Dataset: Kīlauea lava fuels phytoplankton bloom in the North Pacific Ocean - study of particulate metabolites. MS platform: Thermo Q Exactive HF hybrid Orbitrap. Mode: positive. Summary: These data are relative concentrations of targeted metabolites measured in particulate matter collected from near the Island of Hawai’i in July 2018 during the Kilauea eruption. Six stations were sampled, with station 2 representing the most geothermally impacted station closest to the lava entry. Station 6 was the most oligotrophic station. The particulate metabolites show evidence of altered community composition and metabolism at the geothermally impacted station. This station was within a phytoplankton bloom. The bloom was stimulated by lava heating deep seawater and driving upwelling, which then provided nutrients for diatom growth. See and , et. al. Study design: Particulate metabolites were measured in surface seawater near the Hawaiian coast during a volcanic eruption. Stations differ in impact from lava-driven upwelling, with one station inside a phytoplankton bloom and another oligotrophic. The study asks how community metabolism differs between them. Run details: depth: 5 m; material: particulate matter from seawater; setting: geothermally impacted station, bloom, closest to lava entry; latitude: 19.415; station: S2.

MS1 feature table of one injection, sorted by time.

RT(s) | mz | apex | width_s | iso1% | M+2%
316 | 157.0860 | 4.1e4 | 5 | - | -
316 | 216.0958 | 7.6e4 | 6 | - | -
316 | 222.6008 | 5.0e4 | 4 | - | -
316 | 123.0458 | 7.8e4 | 6 | - | -
316 | 111.5222 | 6.0e4 | 2 | - | -
317 | 666.3913 | 8.2e4 | 2 | 32 | -
317 | 99.0141 | 4.8e4 | 5 | - | -
317 | 188.5635 | 1.8e5 | 4 | - | -
317 | 111.5380 | 5.1e4 | 6 | - | -
317 | 156.9907 | 2.2e5 | 3 | - | -
317 | 437.3125 | 4.8e4 | 2 | - | -
318 | 111.0206 | 4.8e5 | 4 | - | -
318 | 120.0239 | 3.1e5 | 7 | - | -
318 | 156.1383 | 4.7e4 | 3 | - | -
319 | 184.1333 | 1.6e5 | 3 | - | -
319 | 202.1438 | 1.3e5 | 3 | - | -
319 | 111.5207 | 4.2e4 | 5 | - | -
320 | 111.0206 | 4.8e5 | 3 | - | -
320 | 123.0458 | 9.5e4 | 3 | - | -
320 | 373.2336 | 5.4e4 | 2 | - | -
320 | 603.4109 | 1.4e5 | 2 | 42 | -
320 | 94.5460 | 1.3e5 | 7 | - | -
320 | 150.0852 | 1.2e5 | 3 | - | -
320 | 211.0966 | 9.1e4 | 3 | - | -
320 | 621.4214 | 8.2e4 | 2 | 26 | -
320 | 102.0274 | 6.5e4 | 6 | - | -
320 | 491.3220 | 6.5e4 | 2 | - | -
321 | 95.0497 | 6.2e5 | 4 | - | -
321 | 149.0598 | 2.8e5 | 3 | 11 | -
321 | 339.1930 | 5.5e4 | 2 | 46 | -
321 | 105.0339 | 5.0e4 | 4 | - | -
321 | 188.5635 | 1.7e5 | 4 | - | -
321 | 233.0785 | 1.6e5 | 3 | - | -
321 | 111.5377 | 4.4e4 | 3 | - | -
321 | 546.2925 | 4.3e4 | 2 | - | -
322 | 583.4546 | 5.5e4 | 2 | - | -
322 | 292.2309 | 9.4e4 | 3 | 36 | -
322 | 510.2803 | 4.5e4 | 3 | - | -
322 | 156.9907 | 2.1e5 | 5 | - | -
322 | 357.2358 | 1.3e5 | 2 | 34 | -
